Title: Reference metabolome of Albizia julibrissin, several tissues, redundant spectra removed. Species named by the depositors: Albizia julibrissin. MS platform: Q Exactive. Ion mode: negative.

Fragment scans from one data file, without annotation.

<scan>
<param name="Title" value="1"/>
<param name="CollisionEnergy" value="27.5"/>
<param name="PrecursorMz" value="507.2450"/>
<masses>211.1335 59.0126 71.0126 253.0929 507.2430 101.0233 113.0233 85.0282 89.0233 173.0451</masses>
<heights>100 33 15 15 9 9 9 9 8 7</heights>
</scan>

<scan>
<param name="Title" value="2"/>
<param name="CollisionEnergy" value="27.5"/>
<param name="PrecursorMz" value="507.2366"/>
<masses>309.2071 313.0363 291.1969 59.0126 78.9579 270.0168 71.0125 310.2103 333.2076 241.0136</masses>
<heights>100 25 20 16 15 14 14 11 8 8</heights>
</scan>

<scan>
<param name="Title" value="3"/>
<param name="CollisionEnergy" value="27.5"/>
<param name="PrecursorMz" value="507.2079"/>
<masses>507.2086 113.0234 85.0282 75.0075 71.0126 59.0125 99.0076 87.0076 101.0234 89.0232</masses>
<heights>100 32 29 27 24 21 9 8 7 5</heights>
</scan>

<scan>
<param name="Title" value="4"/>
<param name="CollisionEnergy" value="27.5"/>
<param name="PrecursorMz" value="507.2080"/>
<masses>507.2083 85.0282 71.0125 75.0075 113.0233 59.0125 99.0076 87.0074 57.0333 89.0232</masses>
<heights>100 56 51 46 40 38 18 16 11 10</heights>
</scan>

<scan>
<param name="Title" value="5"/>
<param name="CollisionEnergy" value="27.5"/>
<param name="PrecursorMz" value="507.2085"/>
<masses>507.2082 59.0125 85.0283 113.0233 71.0126 75.0075 99.0076 87.0076 101.0232 57.0333</masses>
<heights>100 51 37 36 35 30 11 11 10 8</heights>
</scan>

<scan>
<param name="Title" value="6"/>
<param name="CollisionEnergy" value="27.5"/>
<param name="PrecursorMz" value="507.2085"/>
<masses>507.2089 113.0233 85.0282 75.0075 71.0125 59.0125 99.0076 87.0075 89.0233 101.0232</masses>
<heights>100 33 32 29 29 26 9 8 7 7</heights>
</scan>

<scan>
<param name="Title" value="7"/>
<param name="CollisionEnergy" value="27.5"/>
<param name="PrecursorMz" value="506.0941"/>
<masses>506.0949 151.0029 59.0126 301.0340 356.0402 193.0136 287.0199 315.0155 71.0126 125.0233</masses>
<heights>100 71 47 42 42 38 37 30 30 29</heights>
</scan>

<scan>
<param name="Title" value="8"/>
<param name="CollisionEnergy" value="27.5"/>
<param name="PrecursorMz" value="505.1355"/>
<masses>135.0442 301.0717 183.0292 505.1377 149.9950 59.0126 165.0186 302.0752</masses>
<heights>100 58 20 17 12 6 6 5</heights>
</scan>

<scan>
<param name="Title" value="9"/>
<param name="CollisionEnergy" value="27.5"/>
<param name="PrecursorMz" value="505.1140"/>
<masses>121.0285 417.0977 505.1140 313.0717 122.0318</masses>
<heights>100 10 6 5 4</heights>
</scan>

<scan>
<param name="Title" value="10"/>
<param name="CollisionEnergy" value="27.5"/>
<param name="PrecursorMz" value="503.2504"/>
<masses>59.0126 71.0126 119.0493 145.0288 177.0187 85.0282 151.0396 101.0233 113.0233 163.0392</masses>
<heights>100 36 27 26 24 21 20 20 20 19</heights>
</scan>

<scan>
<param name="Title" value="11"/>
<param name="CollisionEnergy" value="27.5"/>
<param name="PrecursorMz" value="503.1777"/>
<masses>503.1774 183.1021 277.0564 139.1120 69.0334 113.9948 85.0283 157.0134 99.0076 59.0126</masses>
<heights>100 28 10 9 9 8 7 7 5 5</heights>
</scan>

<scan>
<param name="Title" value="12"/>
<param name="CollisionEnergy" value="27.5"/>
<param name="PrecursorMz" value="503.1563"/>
<masses>183.0656 139.0756 191.0555 121.0649 173.0449 59.0125 313.1290 93.0333 71.0126 337.0920</masses>
<heights>100 67 28 24 21 13 10 8 7 6</heights>
</scan>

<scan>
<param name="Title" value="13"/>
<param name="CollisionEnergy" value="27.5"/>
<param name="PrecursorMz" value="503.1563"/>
<masses>183.0656 139.0755 121.0649 173.0448 59.0125 191.0555 93.0334 313.1298 71.0126</masses>
<heights>100 69 24 21 15 15 9 9 6</heights>
</scan>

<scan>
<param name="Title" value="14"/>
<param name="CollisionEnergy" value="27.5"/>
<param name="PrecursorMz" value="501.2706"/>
<masses>59.0126 101.0233 71.0126 73.0283</masses>
<heights>100 6 5 5</heights>
</scan>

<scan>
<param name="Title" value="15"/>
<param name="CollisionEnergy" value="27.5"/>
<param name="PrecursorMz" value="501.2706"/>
<masses>59.0125</masses>
<heights>100</heights>
</scan>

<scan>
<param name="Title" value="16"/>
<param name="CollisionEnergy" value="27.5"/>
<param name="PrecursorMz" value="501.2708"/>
<masses>59.0125 89.0232 71.0125 101.0233 119.0340 113.0233 119.0490 501.2724 283.0246 85.0282</masses>
<heights>100 74 65 43 39 29 25 23 22 14</heights>
</scan>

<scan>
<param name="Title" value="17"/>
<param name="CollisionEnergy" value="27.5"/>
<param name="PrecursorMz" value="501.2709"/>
<masses>59.0126 289.0720 109.0285 245.0817 203.0710 111.0077</masses>
<heights>100 24 5 5 4 4</heights>
</scan>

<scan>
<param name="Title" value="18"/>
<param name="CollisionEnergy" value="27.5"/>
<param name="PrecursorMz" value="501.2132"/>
<masses>289.0718 501.2132 109.0284 245.0815 203.0708 125.0234 123.0441 137.0234 205.0501 457.1849</masses>
<heights>100 46 23 22 18 18 16 15 13 11</heights>
</scan>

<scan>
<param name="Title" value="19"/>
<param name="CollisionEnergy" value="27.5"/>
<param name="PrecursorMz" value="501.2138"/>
<masses>289.0718 501.2130 245.0815 109.0283 203.0706 125.0234 123.0441 137.0235 205.0499 59.0125</masses>
<heights>100 49 21 21 16 15 15 14 13 13</heights>
</scan>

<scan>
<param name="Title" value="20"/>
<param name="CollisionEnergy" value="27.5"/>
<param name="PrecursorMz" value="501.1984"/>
<masses>501.1979 267.0722 71.0126 59.0125 113.0234 85.0282 249.0614 75.0075 89.0232 189.1280</masses>
<heights>100 64 45 43 39 34 23 21 15 15</heights>
</scan>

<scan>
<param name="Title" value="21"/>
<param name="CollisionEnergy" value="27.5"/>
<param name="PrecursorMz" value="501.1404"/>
<masses>119.0492 163.0392 160.0157 175.0393 337.0929 501.1390 134.0362 193.0498 132.0207 323.0772</masses>
<heights>100 99 31 31 31 10 8 7 6 5</heights>
</scan>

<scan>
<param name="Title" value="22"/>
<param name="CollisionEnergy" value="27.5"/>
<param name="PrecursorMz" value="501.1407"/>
<masses>119.0492 163.0392 161.0236 175.0392 160.0158 323.0771 337.0927 501.1391 177.0549 133.0286</masses>
<heights>100 43 24 23 22 20 19 13 9 9</heights>
</scan>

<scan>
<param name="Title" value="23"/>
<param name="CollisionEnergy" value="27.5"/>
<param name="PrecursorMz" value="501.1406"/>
<masses>119.0492 163.0392 161.0236 323.0770 175.0393 337.0927 160.0157 501.1377 59.0125 177.0550</masses>
<heights>100 52 27 27 27 25 22 16 16 10</heights>
</scan>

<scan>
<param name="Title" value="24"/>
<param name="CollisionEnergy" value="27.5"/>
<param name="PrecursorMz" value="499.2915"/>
<masses>499.2918 59.0126 71.0126 89.0232 101.0233 113.0233 119.0340 165.0184 137.0236 85.0281</masses>
<heights>100 42 22 17 14 8 8 8 6 5</heights>
</scan>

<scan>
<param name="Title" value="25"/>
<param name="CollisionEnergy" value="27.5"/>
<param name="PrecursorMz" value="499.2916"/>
<masses>59.0126 277.2174 205.1590 69.8783 113.0234 291.2337 255.2330 365.2715 152.9946 71.0127</masses>
<heights>100 47 9 7 6 6 5 5 4 4</heights>
</scan>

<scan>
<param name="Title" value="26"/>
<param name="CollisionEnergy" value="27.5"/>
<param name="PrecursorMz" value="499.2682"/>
<masses>271.2280 59.0126 499.2678 152.9950 78.9578 227.0321 272.2318 245.0435</masses>
<heights>100 90 69 43 30 11 10 6</heights>
</scan>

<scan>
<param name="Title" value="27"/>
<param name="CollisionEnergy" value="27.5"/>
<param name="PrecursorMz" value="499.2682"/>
<masses>271.2280 59.0125 499.2680 152.9949 78.9578 272.2312 245.0432</masses>
<heights>100 67 24 12 10 10 5</heights>
</scan>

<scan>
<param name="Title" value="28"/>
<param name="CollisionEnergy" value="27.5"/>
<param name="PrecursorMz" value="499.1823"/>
<masses>267.0721 113.0233 455.1922 59.0125 85.0283 71.0125 249.0614 75.0075 499.1830 161.1327</masses>
<heights>100 40 34 31 28 27 25 19 14 10</heights>
</scan>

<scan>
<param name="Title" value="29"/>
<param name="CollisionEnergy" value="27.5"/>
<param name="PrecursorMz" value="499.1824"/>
<masses>163.0756 148.0521 499.1823 168.0056 125.0235 149.9950 59.0125 124.0156 457.1712 71.0125</masses>
<heights>100 98 80 42 32 22 22 21 18 17</heights>
</scan>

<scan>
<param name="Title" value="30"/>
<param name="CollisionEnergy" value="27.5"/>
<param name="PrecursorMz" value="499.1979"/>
<masses>59.0125 499.1974 123.0442 109.0286 291.1248</masses>
<heights>100 41 9 7 5</heights>
</scan>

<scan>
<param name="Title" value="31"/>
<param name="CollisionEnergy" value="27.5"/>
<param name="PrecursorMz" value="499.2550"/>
<masses>59.0125 123.0441</masses>
<heights>100 5</heights>
</scan>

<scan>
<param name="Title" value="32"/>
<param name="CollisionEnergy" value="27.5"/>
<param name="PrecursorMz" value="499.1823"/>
<masses>267.0721 113.0234 249.0613 85.0283 455.1924 71.0126 59.0125 499.1823 75.0075 161.1327</masses>
<heights>100 37 28 27 26 25 22 17 17 10</heights>
</scan>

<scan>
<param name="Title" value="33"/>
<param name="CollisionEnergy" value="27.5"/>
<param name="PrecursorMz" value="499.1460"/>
<masses>191.0554 93.0334 499.1459 119.0492 163.0393 173.0447 87.0076 67.0176 111.0442 337.0930</masses>
<heights>100 82 79 39 26 22 19 13 13 12</heights>
</scan>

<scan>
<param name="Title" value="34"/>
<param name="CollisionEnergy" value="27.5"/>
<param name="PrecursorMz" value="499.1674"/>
<masses>267.0722 201.0762 113.0234 249.0613 71.0126 85.0283 69.0333 59.0126 103.0026 57.0333</masses>
<heights>100 35 31 30 27 26 19 18 14 13</heights>
</scan>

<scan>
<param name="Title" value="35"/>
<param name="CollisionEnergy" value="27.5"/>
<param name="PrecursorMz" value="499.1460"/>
<masses>499.1458 191.0556 93.0334 173.0449 119.0492 163.0393 87.0075 337.0928 111.0440 67.0176</masses>
<heights>100 75 72 34 33 26 15 14 11 10</heights>
</scan>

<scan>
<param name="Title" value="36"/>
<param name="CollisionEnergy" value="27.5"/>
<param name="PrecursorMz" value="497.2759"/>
<masses>59.0125 89.0232 71.0126 101.0233 119.0339 113.0234 329.2331 85.0283 171.1020 179.0553</masses>
<heights>100 78 73 43 39 30 27 16 15 10</heights>
</scan>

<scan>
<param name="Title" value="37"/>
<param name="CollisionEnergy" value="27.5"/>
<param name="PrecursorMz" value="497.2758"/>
<masses>59.0125 89.0232 71.0126 101.0232 119.0339 113.0233 85.0283 497.2709 179.0554 168.0055</masses>
<heights>100 75 67 39 34 28 13 12 10 10</heights>
</scan>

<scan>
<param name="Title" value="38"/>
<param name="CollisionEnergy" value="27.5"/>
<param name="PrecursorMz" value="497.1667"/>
<masses>497.1667 168.0056 125.0234 149.9949 124.0156 59.0125 89.0232 71.0125 123.0077 169.0131</masses>
<heights>100 55 50 28 24 12 10 9 7 7</heights>
</scan>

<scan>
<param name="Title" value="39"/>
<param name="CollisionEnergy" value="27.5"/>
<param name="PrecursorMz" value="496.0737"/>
<masses>433.0775 300.0274 301.0351 271.0247 255.0291 151.0028 61.9870 178.9977 243.0294 434.0788</masses>
<heights>100 85 78 47 29 17 17 11 11 9</heights>
</scan>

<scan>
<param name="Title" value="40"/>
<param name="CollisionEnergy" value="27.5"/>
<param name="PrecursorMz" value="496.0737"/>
<masses>433.0774 301.0348 300.0278 271.0249 255.0296 151.0026 61.9870 178.9977 59.0124 434.0813</masses>
<heights>100 89 80 52 26 19 17 11 9 9</heights>
</scan>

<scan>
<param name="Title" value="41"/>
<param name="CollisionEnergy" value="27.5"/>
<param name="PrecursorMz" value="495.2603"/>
<masses>59.0125 71.0126 101.0233 113.0234 89.0232 73.0282 152.0835 151.0757 435.2388 119.0340</masses>
<heights>100 25 17 16 15 15 11 9 8 6</heights>
</scan>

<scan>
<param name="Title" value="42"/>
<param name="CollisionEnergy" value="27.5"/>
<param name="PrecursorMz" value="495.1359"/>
<masses>85.0283 113.0234 193.0348 71.0126 235.0456 75.0075 72.9918 59.0125 495.1349 87.0075</masses>
<heights>100 98 96 79 70 61 57 46 32 25</heights>
</scan>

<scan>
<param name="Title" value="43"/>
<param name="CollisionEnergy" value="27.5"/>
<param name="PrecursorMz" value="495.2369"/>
<masses>327.2178 71.0126 59.0125 495.2387 89.0232 197.1179 101.0233 185.1177 113.0234 309.2073</masses>
<heights>100 69 66 59 47 37 37 35 27 26</heights>
</scan>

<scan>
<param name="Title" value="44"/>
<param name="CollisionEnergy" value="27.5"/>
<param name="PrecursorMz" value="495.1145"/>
<masses>495.1145 108.0206 152.0106 109.0285 153.0186 183.0290 327.0725 123.0077 71.0125 197.0452</masses>
<heights>100 100 96 43 37 22 17 12 11 11</heights>
</scan>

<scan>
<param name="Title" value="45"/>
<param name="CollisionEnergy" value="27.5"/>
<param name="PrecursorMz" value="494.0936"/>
<masses>61.9870 431.0980 285.0404 255.0295 284.0327 227.0342 332.0489</masses>
<heights>100 20 10 9 7 6 5</heights>
</scan>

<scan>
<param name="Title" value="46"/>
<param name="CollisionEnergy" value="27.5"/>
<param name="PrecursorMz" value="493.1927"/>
<masses>493.1926 345.1554 59.0125 327.1447 119.0855 71.0125 85.0282 89.0231 101.0233 163.0755</masses>
<heights>100 80 77 43 40 39 32 22 20 20</heights>
</scan>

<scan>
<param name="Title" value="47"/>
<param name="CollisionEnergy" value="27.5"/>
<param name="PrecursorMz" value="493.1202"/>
<masses>267.0722 59.0125 71.0125 85.0283 113.0234 75.0075 89.0232 249.0613 345.1555 87.0076</masses>
<heights>100 79 78 67 64 35 34 30 21 21</heights>
</scan>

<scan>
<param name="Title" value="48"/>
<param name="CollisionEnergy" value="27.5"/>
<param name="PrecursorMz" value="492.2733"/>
<masses>78.9578 492.2735 171.0056 152.9951 96.9685</masses>
<heights>100 53 17 17 7</heights>
</scan>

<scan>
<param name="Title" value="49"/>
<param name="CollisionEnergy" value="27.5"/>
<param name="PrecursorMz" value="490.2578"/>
<masses>78.9578 490.2578 171.0057 152.9950 96.9685 392.1844</masses>
<heights>100 60 21 20 8 5</heights>
</scan>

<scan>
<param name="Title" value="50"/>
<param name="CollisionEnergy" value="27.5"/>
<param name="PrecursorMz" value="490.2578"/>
<masses>78.9578 490.2578 293.2124 171.0057 152.9950 96.9684 113.0962</masses>
<heights>100 60 42 19 18 8 6</heights>
</scan>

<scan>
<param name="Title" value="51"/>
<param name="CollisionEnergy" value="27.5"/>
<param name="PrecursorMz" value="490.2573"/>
<masses>78.9578 490.2574 152.9950 171.0056 96.9684</masses>
<heights>100 55 17 17 8</heights>
</scan>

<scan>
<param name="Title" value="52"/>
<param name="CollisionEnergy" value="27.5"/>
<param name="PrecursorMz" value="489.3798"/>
<masses>59.0125</masses>
<heights>100</heights>
</scan>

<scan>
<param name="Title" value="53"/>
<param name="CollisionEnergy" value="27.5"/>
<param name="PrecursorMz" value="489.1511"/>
<masses>175.0240 115.0026 87.0075 157.0135 59.0126 71.0126 139.0027 269.1297 313.1192 427.1515</masses>
<heights>100 54 27 26 18 17 13 12 12 9</heights>
</scan>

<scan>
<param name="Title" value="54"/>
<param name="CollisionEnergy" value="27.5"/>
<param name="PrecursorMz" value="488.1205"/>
<masses>488.1203 119.0493 324.0514 301.0356 341.0537 163.0393 151.0029 255.0296 164.0346 447.0930</masses>
<heights>100 68 60 58 52 46 41 33 31 31</heights>
</scan>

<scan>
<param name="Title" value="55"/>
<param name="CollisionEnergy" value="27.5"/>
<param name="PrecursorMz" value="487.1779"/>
<masses>145.0610 103.0502 58.0285 144.0661 146.0445</masses>
<heights>100 62 33 8 4</heights>
</scan>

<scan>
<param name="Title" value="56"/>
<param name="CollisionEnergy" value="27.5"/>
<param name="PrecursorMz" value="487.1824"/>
<masses>487.1821 59.0126 115.0027 68.9969 96.9920 71.0125 167.1070 85.0283 175.0238 427.1572</masses>
<heights>100 63 36 33 27 19 14 12 10 9</heights>
</scan>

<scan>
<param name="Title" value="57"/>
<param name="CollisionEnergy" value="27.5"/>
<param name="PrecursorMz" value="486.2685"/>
<masses>337.2174 88.0392 338.2211 486.2690</masses>
<heights>100 58 12 8</heights>
</scan>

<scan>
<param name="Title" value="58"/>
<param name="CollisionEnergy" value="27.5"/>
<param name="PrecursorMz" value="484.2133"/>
<masses>143.0453 306.0766 128.0344 272.0890 254.0779 160.0065 74.0235 99.0551 179.0456 210.0881</masses>
<heights>100 99 68 49 35 29 28 24 23 19</heights>
</scan>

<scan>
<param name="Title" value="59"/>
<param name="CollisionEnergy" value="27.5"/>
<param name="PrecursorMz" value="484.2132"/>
<masses>143.0453 306.0766 128.0343 272.0890 254.0779 74.0235 160.0066 99.0552 179.0456 210.0879</masses>
<heights>100 98 75 54 36 31 26 25 23 19</heights>
</scan>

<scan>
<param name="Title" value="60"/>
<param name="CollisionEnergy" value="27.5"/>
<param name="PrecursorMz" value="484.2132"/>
<masses>143.0453 306.0766 128.0343 272.0890 254.0779 74.0235 160.0066 99.0552 179.0456 210.0879</masses>
<heights>100 98 75 54 36 31 26 25 23 19</heights>
</scan>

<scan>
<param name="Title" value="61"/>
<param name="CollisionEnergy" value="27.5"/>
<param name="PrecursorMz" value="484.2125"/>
<masses>306.0767 143.0453 128.0343 272.0888 254.0781 74.0235 160.0066 99.0552 179.0455 210.0879</masses>
<heights>100 94 73 45 34 28 27 24 20 18</heights>
</scan>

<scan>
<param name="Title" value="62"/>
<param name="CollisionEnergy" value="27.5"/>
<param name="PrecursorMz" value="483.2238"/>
<masses>293.2126 135.0290 75.0075 59.0125 111.0078 294.2146 195.1393 275.2021 71.0126 223.1339</masses>
<heights>100 45 35 20 11 9 8 8 7 6</heights>
</scan>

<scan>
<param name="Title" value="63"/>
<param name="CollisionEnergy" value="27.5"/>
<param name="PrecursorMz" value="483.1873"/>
<masses>483.1871 108.0205 152.0106 109.0286 153.0185 185.1175</masses>
<heights>100 90 62 33 19 11</heights>
</scan>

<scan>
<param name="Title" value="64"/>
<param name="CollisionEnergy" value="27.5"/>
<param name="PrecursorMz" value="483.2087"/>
<masses>483.2084 85.0283 113.0234 75.0075 71.0125 59.0125 99.0076 87.0075 101.0233 72.9919</masses>
<heights>100 32 29 27 23 15 10 8 8 5</heights>
</scan>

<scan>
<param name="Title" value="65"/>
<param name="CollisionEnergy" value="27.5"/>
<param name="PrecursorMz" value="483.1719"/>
<masses>267.0720 249.0615 113.0233 87.0075 83.0490 71.0126 85.0282 59.0125 483.1672 75.0075</masses>
<heights>100 90 48 44 40 35 33 29 25 21</heights>
</scan>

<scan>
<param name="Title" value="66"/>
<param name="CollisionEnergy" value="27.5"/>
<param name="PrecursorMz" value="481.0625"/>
<masses>287.0197 331.0100 259.0251 154.9980 166.9976 137.0233 139.0026 178.9981 345.0457 111.0076</masses>
<heights>100 70 55 49 45 44 42 40 39 37</heights>
</scan>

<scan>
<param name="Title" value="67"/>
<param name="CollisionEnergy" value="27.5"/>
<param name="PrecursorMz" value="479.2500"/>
<masses>479.2524 59.0126 257.1758 419.2287 270.0532 285.0768 71.0126 101.0232 255.1966 239.1650</masses>
<heights>100 32 32 27 26 23 21 12 11 10</heights>
</scan>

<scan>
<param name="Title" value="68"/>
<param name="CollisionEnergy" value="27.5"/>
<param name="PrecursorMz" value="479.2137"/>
<masses>479.2126 225.1129 243.1236 207.1023 99.0077 59.0126 181.1228 199.1332 71.0126 153.0186</masses>
<heights>100 48 34 30 22 21 20 13 12 10</heights>
</scan>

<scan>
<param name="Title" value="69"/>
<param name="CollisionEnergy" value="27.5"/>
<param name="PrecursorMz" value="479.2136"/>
<masses>479.2131 85.0283 75.0075 113.0234 71.0125 59.0125 99.0077 87.0075 89.0233 101.0232</masses>
<heights>100 37 36 34 32 26 10 10 10 7</heights>
</scan>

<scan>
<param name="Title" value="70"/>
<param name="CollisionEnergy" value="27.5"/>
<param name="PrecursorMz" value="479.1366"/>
<masses>119.0493 269.0458 270.0532 149.9951 123.0078 169.0135 151.0031 59.0126 151.0394 61.9871</masses>
<heights>100 66 47 22 19 11 8 7 6 6</heights>
</scan>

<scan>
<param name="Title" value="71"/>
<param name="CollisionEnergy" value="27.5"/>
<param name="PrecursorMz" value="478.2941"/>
<masses>78.9578 478.2940 171.0056 152.9949 96.9685</masses>
<heights>100 54 18 17 8</heights>
</scan>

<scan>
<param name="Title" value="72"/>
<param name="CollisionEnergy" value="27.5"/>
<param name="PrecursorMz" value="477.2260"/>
<masses>309.2071 291.1967 477.2259 197.1178 78.9578 110.9842 59.0125 185.0216 310.2115 111.0804</masses>
<heights>100 66 50 46 22 19 17 14 11 10</heights>
</scan>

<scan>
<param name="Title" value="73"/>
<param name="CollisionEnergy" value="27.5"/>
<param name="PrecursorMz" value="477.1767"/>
<masses>173.0448 331.1399 157.0862 93.0334 59.0125 71.0125 137.0234 111.0442 155.0343</masses>
<heights>100 36 23 17 16 6 5 5 4</heights>
</scan>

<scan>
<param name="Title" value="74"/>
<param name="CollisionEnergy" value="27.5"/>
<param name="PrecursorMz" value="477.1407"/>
<masses>273.0769 167.0342 123.0441 300.0275 315.0505 59.0126 135.0442 125.0235 81.0333 119.0491</masses>
<heights>100 78 32 23 19 19 18 14 13 11</heights>
</scan>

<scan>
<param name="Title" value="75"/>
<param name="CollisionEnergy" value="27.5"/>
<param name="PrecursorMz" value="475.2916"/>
<masses>59.0125 341.2330 289.1810 209.1180 307.1916 475.2874 72.9917 71.0125 171.1013 78.9577</masses>
<heights>100 38 15 7 6 5 5 5 5 4</heights>
</scan>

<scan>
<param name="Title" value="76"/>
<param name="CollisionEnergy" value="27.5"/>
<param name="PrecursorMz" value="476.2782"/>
<masses>78.9578 476.2784 171.0056 152.9950 96.9684</masses>
<heights>100 65 20 17 9</heights>
</scan>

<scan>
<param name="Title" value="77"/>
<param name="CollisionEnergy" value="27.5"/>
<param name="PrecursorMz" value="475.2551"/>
<masses>59.0125 71.0126 101.0233 73.0282 113.0233 89.0232 85.0282 433.2440 161.0446 119.0339</masses>
<heights>100 28 25 22 16 14 8 8 8 6</heights>
</scan>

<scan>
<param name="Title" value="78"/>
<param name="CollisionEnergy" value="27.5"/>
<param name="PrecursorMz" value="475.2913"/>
<masses>59.0125 341.2332 209.1176 289.1811 91.0389 78.9577</masses>
<heights>100 38 18 11 5 4</heights>
</scan>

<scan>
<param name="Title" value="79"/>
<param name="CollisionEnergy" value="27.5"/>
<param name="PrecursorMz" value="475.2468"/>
<masses>279.2332 78.9578 59.0124 277.2158 152.9942 280.2395 143.0453 95.1331 369.2263 316.7104</masses>
<heights>100 90 40 30 25 24 24 17 17 16</heights>
</scan>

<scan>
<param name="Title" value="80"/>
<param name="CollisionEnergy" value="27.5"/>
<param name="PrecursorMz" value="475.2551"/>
<masses>59.0126 71.0126 101.0233 113.0234 89.0232 73.0282 85.0283 415.2346 433.2454 119.0341</masses>
<heights>100 27 19 17 14 9 9 8 6 6</heights>
</scan>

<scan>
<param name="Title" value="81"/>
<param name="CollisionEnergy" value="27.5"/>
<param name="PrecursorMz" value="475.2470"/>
<masses>277.2170 279.2331 78.9579 71.0125 319.2282 280.2367 59.0125 401.2336 315.1616 278.2207</masses>
<heights>100 96 20 16 15 11 9 8 8 8</heights>
</scan>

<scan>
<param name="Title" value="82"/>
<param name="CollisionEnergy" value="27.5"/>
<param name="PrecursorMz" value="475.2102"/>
<masses>289.1810 209.1177 307.1919 475.2105 245.1907 78.9577 110.9842 185.0214 191.1431 163.1122</masses>
<heights>100 78 61 43 40 30 26 24 18 17</heights>
</scan>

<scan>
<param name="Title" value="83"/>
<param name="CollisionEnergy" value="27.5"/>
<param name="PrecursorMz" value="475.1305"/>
<masses>72.9918 133.0134 69.9464 133.0496 75.0075 71.0125 103.0026 89.0233 60.9917 115.0027</masses>
<heights>100 94 59 45 40 37 35 23 19 14</heights>
</scan>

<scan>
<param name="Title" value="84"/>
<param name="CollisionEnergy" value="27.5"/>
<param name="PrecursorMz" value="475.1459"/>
<masses>475.1458 85.0283 71.0126 75.0075 113.0234 59.0126 87.0075 99.0074 89.0232 101.0233</masses>
<heights>100 29 27 24 24 19 7 7 6 6</heights>
</scan>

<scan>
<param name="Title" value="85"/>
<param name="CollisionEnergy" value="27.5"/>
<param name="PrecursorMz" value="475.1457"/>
<masses>475.1458 113.0234 71.0126 85.0283 59.0125 75.0075 89.0231 99.0076 87.0075 101.0232</masses>
<heights>100 30 26 23 20 19 10 9 8 8</heights>
</scan>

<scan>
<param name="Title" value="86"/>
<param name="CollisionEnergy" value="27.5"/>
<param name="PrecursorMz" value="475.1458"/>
<masses>475.1458 85.0283 71.0126 75.0075 113.0234 59.0125 99.0076 87.0076 101.0233 72.9918</masses>
<heights>100 39 37 35 33 21 10 10 9 8</heights>
</scan>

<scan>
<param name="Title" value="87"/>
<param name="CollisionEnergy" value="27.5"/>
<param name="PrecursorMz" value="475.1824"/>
<masses>179.0706 59.0125 146.0364 164.0470 161.0598 71.0125 180.0736 85.0283 113.0232</masses>
<heights>100 48 37 27 15 7 6 5 5</heights>
</scan>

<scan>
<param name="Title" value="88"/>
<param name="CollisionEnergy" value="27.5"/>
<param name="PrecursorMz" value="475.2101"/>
<masses>289.1810 59.0126 475.2097 109.0648 290.1843 78.9578 341.2334 185.0213 110.9842 307.1913</masses>
<heights>100 30 19 11 10 8 8 8 8 7</heights>
</scan>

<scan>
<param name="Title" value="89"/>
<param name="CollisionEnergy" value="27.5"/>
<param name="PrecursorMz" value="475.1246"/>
<masses>137.0235 93.0334 59.0125 175.0392 160.0158 138.0269</masses>
<heights>100 60 8 6 5 4</heights>
</scan>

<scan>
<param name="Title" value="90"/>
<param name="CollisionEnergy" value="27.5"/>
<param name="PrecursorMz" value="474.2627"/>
<masses>78.9578 474.2625 171.0056 152.9949 96.9684</masses>
<heights>100 53 18 17 9</heights>
</scan>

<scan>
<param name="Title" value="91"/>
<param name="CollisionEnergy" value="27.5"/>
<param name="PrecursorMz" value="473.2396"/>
<masses>59.0126</masses>
<heights>100</heights>
</scan>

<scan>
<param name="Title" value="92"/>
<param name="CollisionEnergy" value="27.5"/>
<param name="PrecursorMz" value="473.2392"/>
<masses>59.0126</masses>
<heights>100</heights>
</scan>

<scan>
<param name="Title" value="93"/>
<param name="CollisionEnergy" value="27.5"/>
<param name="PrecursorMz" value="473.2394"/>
<masses>59.0125</masses>
<heights>100</heights>
</scan>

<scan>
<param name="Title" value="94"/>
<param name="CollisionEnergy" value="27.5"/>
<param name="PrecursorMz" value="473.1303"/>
<masses>267.0722 149.0235 473.1253 249.0614 223.0609 164.0471 113.0234 85.0283 71.0126 59.0125</masses>
<heights>100 45 45 37 34 32 28 21 20 19</heights>
</scan>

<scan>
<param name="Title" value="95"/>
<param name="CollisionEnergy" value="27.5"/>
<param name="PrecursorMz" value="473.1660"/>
<masses>473.1709 267.0724 71.0125 149.0235 68.9969 59.0125 115.0026 85.0282 96.9919 113.0234</masses>
<heights>100 44 39 35 34 33 32 28 27 24</heights>
</scan>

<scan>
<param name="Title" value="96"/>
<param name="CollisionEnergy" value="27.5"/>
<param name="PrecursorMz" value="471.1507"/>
<masses>163.0392 119.0492 471.1518 145.0498 73.0282 309.0978 160.0393 291.0872 325.0925 120.0527</masses>
<heights>100 97 24 13 13 8 6 6 5 5</heights>
</scan>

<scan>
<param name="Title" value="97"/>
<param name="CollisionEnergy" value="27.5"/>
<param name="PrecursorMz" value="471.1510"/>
<masses>163.0394 119.0493 325.0930 164.0430</masses>
<heights>100 93 6 5</heights>
</scan>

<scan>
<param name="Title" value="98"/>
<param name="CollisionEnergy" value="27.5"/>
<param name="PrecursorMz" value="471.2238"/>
<masses>59.0125 71.0126 101.0235</masses>
<heights>100 5 5</heights>
</scan>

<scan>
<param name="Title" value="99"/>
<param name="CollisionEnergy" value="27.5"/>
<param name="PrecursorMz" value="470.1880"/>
<masses>341.1087 59.0125 89.0232 71.0125 128.0707 101.0233 119.0339 128.0342 179.0554 113.0233</masses>
<heights>100 84 80 72 37 33 28 28 28 25</heights>
</scan>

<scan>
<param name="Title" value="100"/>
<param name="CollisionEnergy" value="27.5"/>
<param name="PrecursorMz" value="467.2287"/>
<masses>174.0162 135.0289 72.9919 142.9978 305.2123 293.2119 173.0083 349.2025 112.9871 175.0235</masses>
<heights>100 15 15 15 15 13 9 8 8 7</heights>
</scan>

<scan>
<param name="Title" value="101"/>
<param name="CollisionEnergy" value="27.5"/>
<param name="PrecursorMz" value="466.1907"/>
<masses>120.0115</masses>
<heights>100</heights>
</scan>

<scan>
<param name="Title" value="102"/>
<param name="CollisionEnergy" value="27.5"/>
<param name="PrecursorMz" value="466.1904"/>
<masses>120.0115</masses>
<heights>100</heights>
</scan>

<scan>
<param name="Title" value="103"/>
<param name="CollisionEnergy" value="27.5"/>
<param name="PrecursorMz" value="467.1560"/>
<masses>267.0510 109.0284 467.1559 153.0184 152.0106 111.0440 59.0125 108.0205 71.0126 85.0283</masses>
<heights>100 68 66 37 23 11 11 11 8 7</heights>
</scan>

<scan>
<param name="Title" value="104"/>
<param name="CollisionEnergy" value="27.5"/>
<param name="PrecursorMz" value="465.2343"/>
<masses>59.0126 89.0232 71.0125 285.0401 119.0337 101.0233 405.2133 113.0233 96.9590 179.0558</masses>
<heights>100 16 13 9 9 8 7 6 6 5</heights>
</scan>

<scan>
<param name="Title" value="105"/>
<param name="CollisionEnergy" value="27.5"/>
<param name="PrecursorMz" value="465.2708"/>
<masses>465.2703 59.0125 71.0126 101.0232 341.0667 85.0283 189.0186 113.0233 73.0282 447.2585</masses>
<heights>100 69 16 14 13 9 7 7 6 6</heights>
</scan>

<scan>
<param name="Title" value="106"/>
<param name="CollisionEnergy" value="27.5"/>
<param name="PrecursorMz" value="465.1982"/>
<masses>465.1975 85.0283 113.0234 71.0126 75.0075 59.0125 229.1443 101.0233 99.0075 87.0075</masses>
<heights>100 44 38 36 36 24 18 16 14 12</heights>
</scan>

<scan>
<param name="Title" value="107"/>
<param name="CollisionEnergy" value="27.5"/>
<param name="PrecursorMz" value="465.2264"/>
<masses>152.9951 78.9579 465.2257 96.9685</masses>
<heights>100 57 13 7</heights>
</scan>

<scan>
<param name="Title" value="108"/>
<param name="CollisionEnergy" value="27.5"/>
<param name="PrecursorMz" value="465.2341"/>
<masses>59.0125 89.0232 71.0126 119.0340 101.0232 285.0404</masses>
<heights>100 10 7 5 5 4</heights>
</scan>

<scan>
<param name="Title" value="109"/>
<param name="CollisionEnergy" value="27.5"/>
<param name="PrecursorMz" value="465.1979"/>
<masses>465.1967 85.0282 71.0126 113.0233 75.0075 59.0125 229.1440 99.0077 101.0233 87.0074</masses>
<heights>100 40 37 36 32 21 17 14 12 9</heights>
</scan>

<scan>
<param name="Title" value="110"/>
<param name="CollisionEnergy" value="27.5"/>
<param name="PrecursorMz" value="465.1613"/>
<masses>465.1612 59.0125 267.0718 71.0126 113.0233 85.0283 249.0611 75.0075 87.0075 89.0232</masses>
<heights>100 43 35 24 23 21 14 14 10 10</heights>
</scan>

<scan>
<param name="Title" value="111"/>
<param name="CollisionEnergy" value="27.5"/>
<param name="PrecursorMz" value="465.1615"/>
<masses>215.0919 249.0613 465.1603 59.0125 71.0126 113.0233 405.2132 89.0232 85.0282 75.0074</masses>
<heights>100 71 52 47 27 22 22 21 19 13</heights>
</scan>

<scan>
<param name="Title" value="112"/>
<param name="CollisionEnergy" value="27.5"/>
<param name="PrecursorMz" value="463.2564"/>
<masses>463.2551 59.0125 301.0348 300.0276 283.1913 285.0304 265.1808 72.9918 271.0247 71.0125</masses>
<heights>100 23 21 20 19 17 17 17 16 12</heights>
</scan>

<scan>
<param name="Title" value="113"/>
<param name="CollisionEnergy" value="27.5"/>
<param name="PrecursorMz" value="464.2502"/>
<masses>61.9870 78.9578 152.9950 258.1620 59.0125 135.0440 171.0059 153.9985</masses>
<heights>100 26 26 10 6 5 5 4</heights>
</scan>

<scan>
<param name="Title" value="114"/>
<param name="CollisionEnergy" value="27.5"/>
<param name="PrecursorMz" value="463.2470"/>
<masses>295.2278 463.2464 78.9578 277.2171 110.9842 167.0107 195.1385 296.2314 185.0216 194.9883</masses>
<heights>100 34 25 19 17 17 16 10 5 5</heights>
</scan>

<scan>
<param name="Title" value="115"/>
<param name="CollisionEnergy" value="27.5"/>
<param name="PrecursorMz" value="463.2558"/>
<masses>463.2550 300.0273 301.0348 271.0247 59.0125 135.0442 445.0775 71.0125 255.0296 151.0028</masses>
<heights>100 45 45 33 20 16 14 13 13 12</heights>
</scan>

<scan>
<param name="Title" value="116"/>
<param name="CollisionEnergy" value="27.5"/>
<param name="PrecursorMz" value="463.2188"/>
<masses>183.1384 463.2183 227.1284 59.0125 253.0929 165.1277 101.0232 71.0126 184.1418 89.0232</masses>
<heights>100 47 10 9 8 8 7 7 5 5</heights>
</scan>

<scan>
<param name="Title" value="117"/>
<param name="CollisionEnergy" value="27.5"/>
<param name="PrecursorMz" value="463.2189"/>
<masses>183.1384 463.2183 227.1285 165.1277 184.1417 253.0928 59.0126</masses>
<heights>100 50 11 8 6 6 5</heights>
</scan>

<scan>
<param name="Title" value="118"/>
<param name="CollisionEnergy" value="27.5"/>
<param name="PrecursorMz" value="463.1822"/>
<masses>59.0125 345.1553 463.1818 327.1448 119.0855 163.0755 71.0125 89.0232 85.0282 101.0233</masses>
<heights>100 88 73 62 60 31 23 20 19 18</heights>
</scan>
